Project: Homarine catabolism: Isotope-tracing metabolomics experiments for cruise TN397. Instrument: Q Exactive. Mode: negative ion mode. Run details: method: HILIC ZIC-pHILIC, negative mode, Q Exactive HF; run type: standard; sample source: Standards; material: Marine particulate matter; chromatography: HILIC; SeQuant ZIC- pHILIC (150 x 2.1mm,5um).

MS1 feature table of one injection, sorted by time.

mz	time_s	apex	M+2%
188.0573	730	7.5e4	-
363.0914	730	5.2e4	-
198.0782	731	1.6e5	-
61.0270	731	1.1e5	-
164.0458	731	8.8e4	-
185.0827	731	8.4e4	-
174.0779	731	7.9e4	-
363.0791	731	7.8e4	-
146.0544	731	6.7e4	-
115.0503	731	5.4e4	-
199.0734	731	4.9e4	-
80.0243	731	4.6e4	-
96.0192	731	4.2e4	-
131.0354	732	4.5e5	-
107.0433	732	4.1e5	-
66.0085	732	4.0e5	-
111.0553	732	3.8e5	-
65.9974	732	3.0e5	-
147.0668	732	2.7e5	-
76.0028	732	2.0e5	-
69.0082	732	1.9e5	-
177.0776	732	1.9e5	-
125.0347	732	1.8e5	-
190.0730	732	1.2e5	-
152.0458	732	1.2e5	-
104.0243	732	1.0e5	-
166.0616	732	1.0e5	-
161.0826	732	1.0e5	-
120.0193	732	9.5e4	-
94.0036	732	9.0e4	-
137.0459	732	7.4e4	-
178.0616	732	6.8e4	-
218.0673	732	6.8e4	-
93.0447	732	6.5e4	-
193.0727	732	5.9e4	-
148.0620	732	5.8e4	-
176.0571	732	4.7e4	-
97.0032	732	4.2e4	-
99.0553	732	4.2e4	-
110.0349	733	3.9e5	-
107.0240	733	3.4e5	-
76.9869	733	3.2e5	-
149.0461	733	2.5e5	-
121.0397	733	2.0e5	-
134.9597	733	1.5e5	-
108.0557	733	1.4e5	-
140.0457	733	9.6e4	-
200.0938	733	8.8e4	-
132.0194	733	8.1e4	-
151.0505	733	6.9e4	-
94.0400	733	6.4e4	-
203.0935	733	6.3e4	-
134.9810	733	5.7e4	-
122.0713	733	5.7e4	-
169.0513	733	5.6e4	-
117.0448	733	5.2e4	-
205.0727	733	5.0e4	-
188.0938	733	5.0e4	-
176.0823	733	4.9e4	-
143.0354	733	4.7e4	-
116.0244	734	1.7e5	-
185.0453	734	9.9e4	-
97.0648	734	9.7e4	-
200.0571	734	6.0e4	-
117.0911	734	5.4e4	-
109.0509	734	5.1e4	-
96.0445	734	4.8e4	-
158.0353	734	4.1e4	-
239.1059	734	4.0e4	-
267.0482	735	4.0e5	14
61.0360	735	1.2e5	-
138.0300	735	1.1e5	-
84.0444	735	5.8e4	-
142.0402	735	5.3e4	-
126.0300	735	4.7e4	-
84.0192	736	1.4e5	-
141.0548	736	5.6e4	-
137.0540	737	5.9e4	-
85.0396	737	5.6e4	-
121.0590	737	4.7e4	-
206.0088	738	7.6e4	-
115.0291	739	6.9e4	-
114.0551	739	3.7e4	-
226.8829	739	3.7e4	-
124.0064	741	2.6e5	-
61.0269	742	8.9e4	-
61.0175	743	4.3e5	-
214.0802	743	9.5e4	-
228.0697	743	5.0e4	-
91.0389	743	5.0e4	-
182.0584	744	1.7e5	-
77.9685	744	5.5e4	-
172.0097	745	5.8e4	-
122.9842	745	4.2e4	-
244.0591	746	2.5e5	-
78.9579	746	1.7e5	-
115.0029	746	6.6e4	-
68.0243	746	5.8e4	-
78.9657	746	4.9e4	-
88.0393	747	2.0e5	-
